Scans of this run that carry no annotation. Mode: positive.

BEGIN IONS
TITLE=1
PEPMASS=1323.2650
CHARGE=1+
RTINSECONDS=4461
493.339 6
555.654 9
630.869 7
666.690 5
694.675 100
695.579 11
696.804 7
708.670 13
709.838 6
711.005 10
720.766 37
722.670 33
723.778 7
734.700 11
736.756 52
738.789 9
742.715 8
762.823 48
764.714 21
770.806 7
815.993 6
1114.041 9
1119.842 7
1149.751 7
1216.212 10
1231.363 17
1239.678 10
1262.082 7
1264.084 15
1267.074 5
1281.498 8
1287.694 6
1292.776 12
1304.458 19
1305.423 65
1306.536 34
END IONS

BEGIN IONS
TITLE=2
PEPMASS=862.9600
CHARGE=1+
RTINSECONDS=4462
97.876 4
102.958 3
123.116 5
128.127 3
184.073 5
232.216 3
282.316 10
338.377 4
345.661 3
364.784 3
370.367 4
406.688 4
534.601 10
560.224 4
590.660 11
596.678 4
606.648 9
662.724 6
690.747 5
718.811 4
760.826 7
764.810 5
774.849 7
788.853 12
844.929 9
862.968 100
END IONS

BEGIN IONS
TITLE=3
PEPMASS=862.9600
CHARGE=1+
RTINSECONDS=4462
371.430 2
506.713 2
520.755 4
534.695 6
549.576 3
550.749 2
562.866 5
563.598 9
575.757 2
577.733 7
589.594 3
590.749 10
591.696 3
603.717 4
606.906 7
662.876 3
676.861 3
747.106 3
775.011 4
789.107 4
802.460 3
803.117 5
804.793 3
826.875 3
827.849 2
844.188 13
845.190 59
846.050 100
END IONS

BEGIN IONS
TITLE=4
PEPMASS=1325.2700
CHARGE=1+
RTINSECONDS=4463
579.637 4
639.650 3
666.722 3
671.945 3
694.714 51
695.675 25
696.818 9
698.179 4
709.571 5
711.818 3
722.741 100
723.603 3
731.930 3
736.690 28
737.858 11
738.770 9
750.808 36
752.972 5
762.870 5
763.867 5
764.762 77
765.640 3
916.018 3
1014.915 3
1123.354 3
1163.483 3
1197.565 3
1213.224 4
1221.244 3
1259.902 3
1264.430 3
1265.433 4
1295.162 18
1295.946 7
1307.402 61
1308.573 9
END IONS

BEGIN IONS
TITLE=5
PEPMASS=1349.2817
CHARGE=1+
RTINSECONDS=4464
692.941 6
694.755 22
695.737 9
696.770 6
720.757 12
722.818 19
723.727 7
736.755 7
737.763 8
738.857 7
748.915 42
750.815 49
762.822 13
763.906 9
764.789 100
765.911 11
766.900 7
790.903 26
792.825 8
819.092 14
872.058 6
1013.057 8
1017.321 7
1034.328 6
1083.140 10
1089.134 7
1175.316 6
1263.550 14
1275.692 9
1279.490 10
1291.504 19
1293.535 7
1306.731 9
1319.408 9
1333.597 74
1334.442 17
END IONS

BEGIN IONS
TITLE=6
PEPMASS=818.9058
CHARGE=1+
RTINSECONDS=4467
506.720 4
534.616 4
547.632 4
549.432 8
562.834 9
633.777 7
772.994 4
783.960 3
800.977 54
802.004 100
END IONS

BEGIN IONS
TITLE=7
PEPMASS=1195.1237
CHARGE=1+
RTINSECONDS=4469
339.382 4
345.391 6
369.301 4
411.447 3
445.456 5
545.693 3
558.683 4
564.876 4
587.639 3
625.649 4
697.856 7
749.883 4
756.768 3
860.999 4
865.943 5
878.398 4
883.937 4
890.903 6
897.064 8
913.340 4
966.343 3
994.855 5
1023.134 4
1094.260 3
1117.224 8
1135.317 19
1136.493 9
1137.580 4
1139.500 3
1160.511 4
1164.612 6
1165.260 6
1177.387 100
1178.344 35
1179.350 7
1186.633 8
END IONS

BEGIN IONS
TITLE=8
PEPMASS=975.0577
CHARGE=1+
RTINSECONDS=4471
577.708 4
590.754 4
591.698 2
605.727 3
650.858 3
651.801 7
673.803 5
675.752 28
689.877 2
701.773 11
703.809 2
717.900 2
718.983 2
789.161 3
870.098 2
900.140 4
912.239 4
915.060 3
916.983 4
919.220 2
922.087 18
928.224 5
939.039 6
940.157 59
942.932 3
956.391 8
957.257 46
958.139 100
END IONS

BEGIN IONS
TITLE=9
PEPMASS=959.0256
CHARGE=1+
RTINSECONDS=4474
575.521 3
603.619 5
631.698 2
657.666 3
659.792 13
687.775 2
885.182 3
906.247 8
924.099 100
925.065 2
941.004 18
942.092 41
END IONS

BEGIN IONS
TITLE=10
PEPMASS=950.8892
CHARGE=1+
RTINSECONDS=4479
369.370 6
537.562 6
551.569 11
565.603 5
579.737 2
583.643 2
627.721 3
649.721 8
651.678 100
663.705 8
677.737 40
691.807 10
705.774 5
834.104 3
865.806 3
890.859 3
892.113 4
893.060 2
894.939 3
905.105 3
906.790 3
915.969 6
922.338 3
923.245 3
932.168 5
933.094 22
933.975 17
END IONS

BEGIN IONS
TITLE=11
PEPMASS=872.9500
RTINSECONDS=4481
547.666 3
548.866 2
549.677 11
561.615 2
573.550 13
574.636 3
575.650 19
577.040 3
577.704 8
588.583 2
599.675 6
601.692 15
603.642 21
627.643 2
631.781 2
636.817 7
645.824 2
649.130 2
687.732 22
727.838 2
754.891 2
774.985 7
789.055 3
812.953 3
814.041 2
814.951 4
817.051 2
827.175 3
831.088 3
836.867 5
838.013 21
845.105 4
855.009 61
856.013 100
856.744 4
END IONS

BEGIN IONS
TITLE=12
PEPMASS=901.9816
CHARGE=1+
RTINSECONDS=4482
577.591 7
579.746 4
601.587 4
602.766 3
603.619 100
604.574 3
605.595 6
629.730 7
631.585 3
647.735 3
868.050 4
884.158 3
885.264 15
886.000 42
END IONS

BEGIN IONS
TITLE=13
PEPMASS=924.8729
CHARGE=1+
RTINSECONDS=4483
539.669 7
586.443 5
599.222 5
601.562 30
603.668 29
611.329 5
623.668 6
625.672 55
627.558 8
650.865 7
651.712 58
655.808 5
656.787 9
664.712 6
665.728 6
678.883 7
679.926 7
683.785 5
714.761 5
791.193 6
811.087 8
821.085 5
831.132 5
864.726 16
867.072 5
868.031 5
881.127 10
882.979 9
889.032 8
889.956 14
896.261 6
897.163 8
906.092 28
907.113 100
907.945 86
909.021 7
END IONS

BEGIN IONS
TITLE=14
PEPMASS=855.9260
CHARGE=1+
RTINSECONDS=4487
365.417 5
393.483 5
407.466 6
449.660 5
463.564 4
491.529 5
519.586 6
533.700 8
547.674 6
559.608 4
561.658 7
575.726 7
589.642 10
599.690 8
603.842 7
627.737 4
631.831 6
645.868 10
659.820 5
673.894 7
687.913 10
701.874 7
715.858 9
729.997 9
743.984 6
754.013 4
757.902 9
772.029 9
786.005 10
795.768 5
798.001 6
800.100 10
819.883 5
829.143 5
838.003 100
838.902 13
END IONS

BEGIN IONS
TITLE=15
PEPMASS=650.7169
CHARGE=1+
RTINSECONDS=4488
300.353 4
328.401 100
329.354 4
338.419 3
370.431 7
412.505 10
632.681 3
END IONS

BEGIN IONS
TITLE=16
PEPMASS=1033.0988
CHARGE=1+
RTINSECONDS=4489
647.824 9
725.860 13
733.996 10
748.262 11
751.865 6
761.851 7
777.751 7
799.864 9
888.040 6
892.159 6
903.302 10
919.989 9
926.049 8
945.213 14
946.865 8
948.263 13
950.050 7
957.920 8
968.278 22
972.983 20
975.203 12
978.102 7
980.170 23
981.996 11
984.038 37
987.397 12
997.361 13
998.100 13
999.887 100
1000.830 9
1005.308 6
1015.289 88
1016.263 53
1020.197 8
1023.908 10
1024.780 7
END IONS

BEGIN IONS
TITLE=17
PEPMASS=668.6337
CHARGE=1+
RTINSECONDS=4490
283.297 6
301.330 10
311.379 15
312.314 5
369.367 15
396.323 4
412.233 5
416.085 4
436.037 5
440.487 6
480.307 3
481.461 4
523.557 11
534.848 9
537.621 5
538.511 4
541.521 3
550.809 19
551.443 4
566.756 8
574.319 4
592.610 5
594.594 4
607.589 5
608.503 13
609.840 14
610.576 12
611.547 5
624.901 4
632.602 7
633.570 5
650.015 27
650.747 100
651.585 38
652.418 13
659.232 7
END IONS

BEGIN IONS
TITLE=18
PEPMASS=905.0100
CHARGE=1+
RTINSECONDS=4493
577.679 13
579.697 7
591.820 3
599.621 2
603.693 47
604.651 18
605.657 100
606.690 4
607.735 3
631.787 12
647.884 2
648.762 5
870.012 4
886.363 12
887.451 39
888.114 50
END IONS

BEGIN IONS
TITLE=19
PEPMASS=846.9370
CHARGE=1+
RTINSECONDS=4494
356.391 8
534.680 13
547.548 26
549.642 14
573.591 9
575.700 32
577.694 19
590.730 20
591.797 9
601.678 10
661.770 15
829.116 90
830.031 100
END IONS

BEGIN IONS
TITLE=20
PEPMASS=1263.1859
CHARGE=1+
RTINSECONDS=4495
275.288 2
299.341 2
341.397 4
409.393 3
415.510 2
451.511 3
459.650 2
543.596 3
545.705 2
559.560 6
611.760 2
680.774 3
747.899 2
749.902 4
792.977 2
818.862 2
824.800 3
891.038 2
955.119 3
961.113 2
1023.256 5
1091.260 5
1123.378 2
1162.512 3
1165.466 4
1191.779 3
1204.475 3
1218.629 4
1221.270 2
1228.437 6
1233.971 6
1245.568 8
1246.607 36
1247.349 100
1248.140 2
END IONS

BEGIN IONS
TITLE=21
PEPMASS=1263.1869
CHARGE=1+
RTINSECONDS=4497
325.321 2
339.389 2
381.374 4
407.387 3
409.481 5
415.472 4
421.486 3
463.551 3
465.498 4
483.528 3
509.689 3
529.601 2
545.750 3
599.689 5
613.681 4
667.802 3
687.784 3
713.817 3
755.840 4
803.963 5
817.887 6
858.073 3
872.023 2
954.137 5
974.014 2
1021.971 4
1028.137 3
1036.091 4
1054.278 3
1090.265 4
1122.095 2
1164.365 4
1203.451 5
1205.722 3
1233.058 4
1246.181 100
END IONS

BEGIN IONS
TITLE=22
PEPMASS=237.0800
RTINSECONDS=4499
116.968 36
134.979 4
195.036 100
237.083 13
END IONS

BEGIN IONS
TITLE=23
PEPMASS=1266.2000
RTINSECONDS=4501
346.356 6
416.491 6
436.430 7
546.899 9
585.921 7
606.383 7
652.572 11
679.760 9
680.776 9
800.736 6
897.853 6
898.840 8
912.056 6
984.115 6
1010.260 6
1023.732 6
1053.942 7
1056.179 7
1093.040 6
1125.460 8
1153.371 10
1165.013 8
1178.189 6
1190.401 8
1192.373 6
1194.480 9
1206.131 16
1218.032 7
1220.682 6
1221.797 6
1224.642 8
1236.160 13
1248.373 100
1249.350 94
1250.442 6
1257.795 17
END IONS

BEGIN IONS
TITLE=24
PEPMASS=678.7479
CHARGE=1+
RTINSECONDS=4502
272.297 100
272.946 7
300.360 71
310.365 11
339.422 4
356.431 31
548.694 5
590.755 4
620.637 2
634.815 5
660.739 12
661.621 16
END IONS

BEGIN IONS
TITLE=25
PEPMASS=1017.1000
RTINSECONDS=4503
392.440 5
536.548 5
603.783 7
605.605 11
649.699 5
687.732 5
689.721 5
705.591 4
715.788 17
716.735 7
717.838 21
733.914 4
743.829 6
745.829 5
761.887 5
831.350 5
843.176 4
877.611 4
894.244 4
942.047 4
954.286 5
957.057 17
957.674 4
958.704 7
959.651 5
960.963 6
964.436 6
971.008 4
972.083 6
974.219 11
978.775 4
981.114 6
982.177 35
999.135 100
1000.131 84
1001.043 12
END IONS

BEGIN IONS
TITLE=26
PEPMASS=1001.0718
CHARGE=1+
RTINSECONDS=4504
109.101 87
125.107 56
173.037 72
205.189 59
311.872 65
538.583 100
653.597 71
782.559 62
858.232 64
895.814 70
983.084 80
END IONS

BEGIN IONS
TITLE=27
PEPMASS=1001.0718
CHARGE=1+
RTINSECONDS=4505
603.807 3
646.790 2
666.669 3
678.894 3
686.770 4
741.004 3
743.978 2
762.786 2
799.417 2
843.207 2
923.343 4
927.289 10
941.047 5
942.217 3
943.233 3
945.245 7
948.195 16
956.779 2
957.738 3
963.668 2
965.279 9
966.192 100
967.210 3
971.264 4
983.212 47
984.192 42
984.995 4
END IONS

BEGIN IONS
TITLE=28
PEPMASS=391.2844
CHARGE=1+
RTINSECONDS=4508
71.090 12
113.079 31
149.008 94
167.019 18
261.136 18
279.127 100
279.795 5
373.316 10
END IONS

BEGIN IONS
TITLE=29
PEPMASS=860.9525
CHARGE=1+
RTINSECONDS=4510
356.380 9
608.515 3
675.752 2
773.827 3
800.993 3
801.774 2
815.037 4
826.074 3
842.459 5
843.199 48
844.023 100
END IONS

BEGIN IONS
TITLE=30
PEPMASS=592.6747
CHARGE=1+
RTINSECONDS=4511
591.664 12
592.386 1
592.429 1
592.472 1
592.511 1
592.674 100
592.825 1
592.863 1
592.907 1
592.950 1
592.994 1
END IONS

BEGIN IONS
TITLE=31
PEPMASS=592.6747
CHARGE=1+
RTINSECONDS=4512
574.646 100
END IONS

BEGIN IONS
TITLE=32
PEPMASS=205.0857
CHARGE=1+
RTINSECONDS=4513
59.083 3
95.027 8
104.094 21
105.129 21
116.153 7
119.108 7
121.013 4
128.138 3
133.092 16
145.037 3
147.046 6
148.123 28
149.088 88
150.147 8
162.187 4
163.110 100
164.019 2
177.183 28
187.178 38
188.172 57
END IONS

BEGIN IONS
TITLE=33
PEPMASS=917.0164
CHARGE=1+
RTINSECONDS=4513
93.871 2
95.086 3
97.101 4
106.879 2
109.102 3
123.117 4
147.884 2
148.194 2
213.784 2
273.153 1
274.826 1
297.005 2
300.326 4
324.318 2
430.262 2
448.321 2
538.741 2
556.749 1
604.679 3
860.830 2
883.994 2
898.972 3
917.013 100
END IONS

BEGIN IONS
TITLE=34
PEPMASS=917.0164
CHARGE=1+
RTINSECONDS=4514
576.623 3
603.728 4
604.815 3
617.719 4
856.996 7
858.938 3
871.053 3
881.351 5
882.094 8
885.026 2
898.517 14
899.304 45
900.134 100
END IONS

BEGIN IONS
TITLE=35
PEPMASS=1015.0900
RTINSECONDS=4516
356.416 3
576.814 4
603.739 18
629.558 4
631.761 12
650.461 3
687.797 8
690.061 4
714.815 6
715.753 51
717.860 3
744.669 4
760.061 8
784.728 5
888.229 4
898.991 4
902.151 5
911.218 4
912.109 4
916.070 5
927.165 8
938.743 4
955.063 24
955.963 5
959.259 4
962.146 4
970.114 4
971.366 6
972.175 5
973.302 8
979.333 7
980.156 36
997.111 100
998.156 100
998.949 5
1007.071 9
END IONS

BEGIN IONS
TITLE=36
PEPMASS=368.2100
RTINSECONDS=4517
132.088 100
308.225 4
349.358 2
350.298 11
351.261 6
END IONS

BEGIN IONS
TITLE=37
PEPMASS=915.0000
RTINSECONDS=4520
340.378 4
535.518 2
547.604 2
577.015 2
578.749 3
591.773 2
605.801 2
613.877 2
615.689 2
629.937 2
630.735 3
631.735 4
634.891 4
690.728 3
775.200 2
789.232 3
795.942 3
816.951 8
826.805 2
831.056 3
852.322 3
855.101 4
857.208 6
870.534 6
873.205 6
878.960 3
880.111 19
881.240 2
887.305 3
897.097 59
898.102 100
899.063 2
END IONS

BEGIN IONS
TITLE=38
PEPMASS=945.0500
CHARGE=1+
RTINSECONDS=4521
211.250 3
645.717 3
884.858 5
886.001 4
886.917 3
909.208 3
910.154 5
926.538 11
927.311 37
928.172 100
END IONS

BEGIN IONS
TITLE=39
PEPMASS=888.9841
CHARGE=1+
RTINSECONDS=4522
95.086 3
97.101 3
109.101 2
134.821 2
155.203 2
167.030 2
184.073 3
246.881 2
300.326 4
338.376 6
341.372 2
356.388 3
459.519 2
556.081 2
589.519 2
604.810 2
719.928 2
801.532 4
814.709 2
870.976 3
888.983 100
END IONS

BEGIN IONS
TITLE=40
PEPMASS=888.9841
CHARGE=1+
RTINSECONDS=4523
534.757 3
563.705 3
575.634 2
577.689 3
589.755 10
590.836 4
591.800 4
603.633 9
605.604 2
615.634 2
619.748 3
620.810 3
631.770 4
632.798 4
734.901 2
775.079 3
801.244 3
801.848 4
829.063 5
829.991 6
831.164 4
831.953 2
842.371 2
843.246 4
845.108 4
852.748 4
854.085 8
854.999 3
871.011 59
872.072 100
END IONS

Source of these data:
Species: Homo sapiens
Mass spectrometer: LTQ Orbitrap Velos
Sample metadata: method: lipidomics, positive mode, LTQ Orbitrap Velos, HSS T3 column; material: primary human airway epithelial cells; extract: MPLEx chloroform/methanol, organic phase; time: 36 h; treatment: mock infection
Study: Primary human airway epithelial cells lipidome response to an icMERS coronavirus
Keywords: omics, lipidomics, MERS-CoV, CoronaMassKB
